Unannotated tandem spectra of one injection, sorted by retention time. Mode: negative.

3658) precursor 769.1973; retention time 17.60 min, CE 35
450.893(30), 451.964(20), 497.165(100), 503.164(28), 540.825(46), 547.179(69), 563.322(38), 581.171(30), 589.322(54), 607.218(50), 610.419(30), 614.304(38), 640.560(44), 656.957(32), 675.976(34), 677.551(95), 687.345(22), 692.834(26), 707.088(41), 709.366(48), 723.327(60), 733.719(24), 741.222(27), 749.347(46), 750.271(24), 751.158(74), 755.106(45)

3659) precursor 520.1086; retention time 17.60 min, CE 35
206.072(7), 358.080(100), 400.120(14), 430.026(24), 460.032(71)

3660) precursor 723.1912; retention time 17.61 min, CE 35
287.058(9), 299.119(10), 425.071(4), 435.210(34), 436.195(11), 553.120(34), 554.120(18), 559.139(5), 571.060(64), 572.108(38), 577.009(6), 597.085(100), 598.186(53), 705.008(9), 706.062(5)

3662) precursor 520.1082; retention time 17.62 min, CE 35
206.076(7), 358.048(100), 400.091(11), 430.034(25), 459.983(74)

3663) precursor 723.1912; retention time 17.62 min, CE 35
287.140(5), 299.049(4), 435.137(18), 553.124(36), 571.042(100), 597.056(39), 705.036(4)

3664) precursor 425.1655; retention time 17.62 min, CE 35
378.964(100)

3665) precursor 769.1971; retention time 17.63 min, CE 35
247.034(19), 291.109(13), 317.130(20), 392.933(11), 467.125(14), 476.863(23), 525.049(24), 548.904(40), 589.213(15), 606.011(14), 606.917(25), 611.174(14), 624.906(17), 662.689(12), 663.525(26), 678.017(31), 681.384(49), 684.257(17), 692.048(67), 694.482(11), 706.938(24), 708.073(13), 708.720(20), 725.114(100), 751.129(45), 752.166(46), 753.298(41), 755.884(19), 760.599(15)

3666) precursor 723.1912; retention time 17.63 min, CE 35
287.082(11), 289.077(5), 299.117(11), 300.107(6), 425.188(4), 435.087(42), 436.126(25), 553.098(35), 554.122(51), 571.090(78), 572.096(100), 577.121(7), 578.143(6), 597.063(86), 598.086(85), 705.122(7), 706.052(10)

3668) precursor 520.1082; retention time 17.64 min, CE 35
206.097(7), 358.085(100), 400.062(10), 429.998(23), 460.011(72)

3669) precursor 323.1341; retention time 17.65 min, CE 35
100.985(72), 113.080(94), 115.053(5), 119.047(100), 125.051(13), 130.989(31), 143.127(71), 148.952(14), 161.060(54), 178.984(34)

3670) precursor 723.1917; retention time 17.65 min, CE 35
287.131(6), 299.114(4), 435.151(18), 553.100(37), 571.035(100), 597.119(40)

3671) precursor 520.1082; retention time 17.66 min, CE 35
169.151(4), 206.075(7), 358.068(100), 359.056(46), 400.101(13), 401.065(7), 430.054(31), 431.094(12), 459.993(74), 461.018(39)

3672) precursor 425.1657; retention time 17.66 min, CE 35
379.004(100)

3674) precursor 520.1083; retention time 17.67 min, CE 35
206.049(6), 358.061(100), 400.099(11), 430.019(23), 460.003(70)

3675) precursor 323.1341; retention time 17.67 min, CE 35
101.071(61), 113.056(85), 119.112(100), 125.057(7), 131.038(29), 143.040(59), 148.959(11), 161.035(63), 178.859(35)

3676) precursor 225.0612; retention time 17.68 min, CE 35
179.078(100)

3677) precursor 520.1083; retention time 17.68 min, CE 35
169.162(5), 206.112(6), 358.139(100), 359.115(13), 400.081(12), 430.070(30), 459.991(79), 461.144(10)

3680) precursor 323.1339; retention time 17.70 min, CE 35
94.953(5), 101.086(65), 113.093(94), 118.961(100), 125.027(10), 130.985(33), 143.003(61), 149.073(10), 161.006(60), 178.947(37)

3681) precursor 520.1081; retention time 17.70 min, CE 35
206.145(7), 358.077(100), 400.062(13), 429.989(23), 460.036(74)

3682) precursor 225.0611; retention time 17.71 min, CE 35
178.940(100)

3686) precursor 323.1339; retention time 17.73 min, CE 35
101.083(72), 113.077(75), 119.041(100), 124.987(8), 131.002(24), 143.062(69), 148.991(13), 161.109(51), 178.934(37)

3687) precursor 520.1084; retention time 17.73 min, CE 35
206.175(7), 358.043(100), 400.155(11), 430.078(24), 460.007(75)

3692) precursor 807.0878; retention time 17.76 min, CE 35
301.068(8), 353.101(5), 461.167(4), 463.045(18), 475.079(27), 493.137(9), 518.990(6), 523.061(21), 593.105(8), 612.908(8), 630.960(25), 632.950(31), 636.845(5), 644.994(19), 660.990(12), 663.030(6), 670.936(24), 679.018(5), 688.402(7), 689.004(100), 702.906(4), 706.868(9), 746.787(22), 762.902(6), 778.816(11), 789.007(8)

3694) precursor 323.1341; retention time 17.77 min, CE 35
101.100(84), 113.059(99), 119.129(100), 125.074(12), 131.042(46), 143.064(78), 148.862(18), 161.087(58), 178.936(45), 245.291(6), 279.072(7), 289.093(8)

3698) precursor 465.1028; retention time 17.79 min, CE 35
285.105(13), 302.995(100)

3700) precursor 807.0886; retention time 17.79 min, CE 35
301.039(8), 463.135(16), 475.007(24), 493.137(9), 518.921(7), 523.003(21), 593.094(5), 612.996(9), 630.879(23), 632.911(34), 636.951(4), 645.052(15), 660.962(14), 663.011(4), 670.893(23), 678.976(8), 688.895(100), 706.870(11), 746.671(21), 762.858(6), 778.531(5), 788.803(9)

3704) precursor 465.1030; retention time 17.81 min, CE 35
285.162(13), 303.038(100)

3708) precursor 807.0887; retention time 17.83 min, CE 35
301.069(7), 353.063(4), 463.144(15), 475.017(21), 493.093(9), 519.051(7), 523.070(21), 593.041(5), 612.942(9), 630.948(15), 632.873(33), 645.002(18), 660.883(11), 662.979(5), 671.009(24), 678.920(6), 688.834(100), 702.853(5), 706.839(7), 746.798(22), 762.925(5), 778.749(6), 789.010(7)

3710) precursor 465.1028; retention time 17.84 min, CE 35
285.063(14), 302.997(100)

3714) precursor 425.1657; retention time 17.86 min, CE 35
378.978(100)

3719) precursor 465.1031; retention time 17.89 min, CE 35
285.063(14), 303.090(100), 450.997(5)

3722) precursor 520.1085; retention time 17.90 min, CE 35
206.073(7), 358.073(100), 400.129(11), 429.978(23), 459.980(73)

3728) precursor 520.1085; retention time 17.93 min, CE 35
206.143(7), 358.091(100), 400.118(11), 430.056(23), 460.010(68)

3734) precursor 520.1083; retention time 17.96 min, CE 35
206.063(6), 358.040(100), 400.036(12), 429.992(25), 460.001(74)

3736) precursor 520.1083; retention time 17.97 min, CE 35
206.091(6), 358.131(100), 359.082(10), 400.130(11), 430.057(29), 460.060(78), 461.049(9)

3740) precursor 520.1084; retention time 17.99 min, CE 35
206.088(6), 358.023(100), 400.034(11), 430.125(21), 460.102(73)

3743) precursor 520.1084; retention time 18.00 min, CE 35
206.209(6), 358.078(100), 359.136(9), 400.068(11), 430.023(29), 459.994(75), 461.031(8)

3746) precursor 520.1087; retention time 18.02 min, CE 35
206.160(7), 358.129(100), 400.078(11), 430.117(22), 460.055(72)

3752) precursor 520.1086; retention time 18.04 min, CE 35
206.057(7), 358.096(100), 400.069(12), 430.028(24), 460.014(73)

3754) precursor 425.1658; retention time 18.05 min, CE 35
379.089(100)

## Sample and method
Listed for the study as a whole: Jatropha curcas, blank sample
MS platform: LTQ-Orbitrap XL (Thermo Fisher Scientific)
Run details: dev stage: stage 1 (female flower-buds); organism: Jatropha curcas; tissue: fruit
Data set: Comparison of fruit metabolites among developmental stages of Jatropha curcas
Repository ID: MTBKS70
